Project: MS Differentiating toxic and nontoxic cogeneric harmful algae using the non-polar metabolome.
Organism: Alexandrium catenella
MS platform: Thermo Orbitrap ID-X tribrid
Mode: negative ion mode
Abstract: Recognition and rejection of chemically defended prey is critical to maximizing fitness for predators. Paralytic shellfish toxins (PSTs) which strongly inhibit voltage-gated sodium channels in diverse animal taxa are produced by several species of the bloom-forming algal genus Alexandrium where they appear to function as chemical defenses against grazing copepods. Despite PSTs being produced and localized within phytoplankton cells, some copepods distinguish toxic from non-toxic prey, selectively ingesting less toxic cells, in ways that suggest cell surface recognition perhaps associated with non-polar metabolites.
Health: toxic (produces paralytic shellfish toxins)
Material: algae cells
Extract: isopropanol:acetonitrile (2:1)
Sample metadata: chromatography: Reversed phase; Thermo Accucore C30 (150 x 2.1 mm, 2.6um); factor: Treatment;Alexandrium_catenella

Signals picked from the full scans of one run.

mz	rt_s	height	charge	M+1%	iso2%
873.709	179	2.6e5	1	60	33
495.443	179	2.1e5	-	-	-
696.505	179	1.1e5	-	-	-
827.496	179	8.5e4	-	-	-
867.493	180	2.3e5	1	59	-
611.500	180	1.8e5	-	-	-
535.474	180	1.1e5	-	-	-
881.509	180	1.0e5	-	-	-
793.490	180	2.1e5	1	65	-
173.435	180	1.9e5	-	-	-
1588.989	180	1.8e5	1	49	-
618.458	180	1.6e5	-	-	-
865.492	180	1.4e5	1	66	-
846.461	180	1.3e5	-	-	-
346.177	180	1.3e5	-	-	-
832.616	180	1.3e5	-	-	-
168.836	180	1.2e5	-	-	-
695.510	180	1.0e5	-	-	-
170.833	180	1.0e5	-	-	-
301.217	180	9.9e4	-	-	-
644.474	180	9.8e4	-	-	-
833.606	180	7.9e4	-	-	-
826.291	180	7.1e4	-	-	-
773.500	181	3.1e5	1	52	-
173.436	181	2.3e5	-	-	-
1018.640	181	2.1e5	1	60	-
941.517	181	2.0e5	-	-	-
828.518	181	1.9e5	1	43	-
954.332	181	1.6e5	1	48	-
1631.982	181	1.5e5	1	125	-
1701.981	181	1.1e5	1	140	-
851.495	181	1.4e5	1	54	-
818.490	181	1.4e5	-	-	-
461.343	181	1.2e5	-	-	-
1265.983	181	1.0e5	-	-	-
1876.038	181	8.9e4	1	96	74
1398.960	182	3.3e5	1	85	-
1675.975	182	2.4e5	1	99	51
517.267	182	1.7e5	-	-	-
162.839	182	8.0e4	-	-	-
805.439	182	2.2e5	1	41	-
1051.256	182	1.9e5	-	-	-
1771.113	182	1.8e5	1	80	55
1005.502	182	1.4e5	1	69	-
160.842	182	1.0e5	-	-	-
1475.911	183	2.1e5	1	97	39
201.802	183	1.9e5	-	-	-
1669.071	183	1.4e5	1	129	73
1342.921	183	1.3e5	1	87	-
926.658	184	1.2e5	1	65	-
1539.028	184	7.7e4	-	-	-
1044.604	184	7.0e4	-	-	-
764.436	184	1.7e5	1	46	-
231.932	184	1.4e5	-	-	-
643.388	184	1.1e5	-	-	-
785.485	184	8.9e4	-	-	-
672.449	184	7.1e4	-	-	-
802.548	185	2.5e5	1	39	-
1438.997	185	1.7e5	-	-	-
1064.796	185	1.4e5	1	95	-
1062.926	185	1.1e5	-	-	-
837.585	185	9.4e4	1	58	-
337.029	185	8.3e4	-	-	-
159.975	185	7.9e4	-	-	-
704.495	185	3.0e5	1	34	-
573.319	185	1.7e5	-	-	-
814.530	185	1.4e5	-	-	-
373.010	185	1.4e5	-	-	-
323.013	185	1.2e5	-	-	-
648.484	185	1.2e5	-	-	-
502.355	185	8.9e4	-	-	-
771.444	185	8.6e4	-	-	-
649.488	185	8.5e4	-	-	-
213.015	185	8.5e4	-	-	-
979.544	185	8.4e4	-	-	-
194.989	185	8.0e4	-	-	-
673.408	185	7.8e4	-	-	-
451.002	185	7.7e4	-	-	-
368.999	185	7.3e4	-	-	-
816.481	186	3.3e5	1	66	18
383.189	186	3.3e5	1	13	-
858.501	186	2.8e5	1	34	-
283.265	186	1.9e5	-	-	-
291.008	186	1.2e5	-	-	-
700.492	186	1.2e5	-	-	-
674.428	186	8.1e4	1	62	-
447.027	186	7.8e4	-	-	-
1687.091	186	7.3e4	-	-	-
736.514	186	6.9e4	-	-	-
760.454	186	2.2e5	-	-	-
1400.972	186	2.0e5	1	82	55
391.001	186	1.0e5	-	-	-
744.460	186	8.6e4	-	-	-
1578.128	186	8.1e4	1	138	-
519.027	186	8.1e4	-	-	-
636.520	186	7.0e4	-	-	-
896.517	187	1.3e5	1	65	-
795.505	187	1.0e5	1	45	-
866.556	187	9.1e4	1	77	-
776.486	187	8.8e4	-	-	-
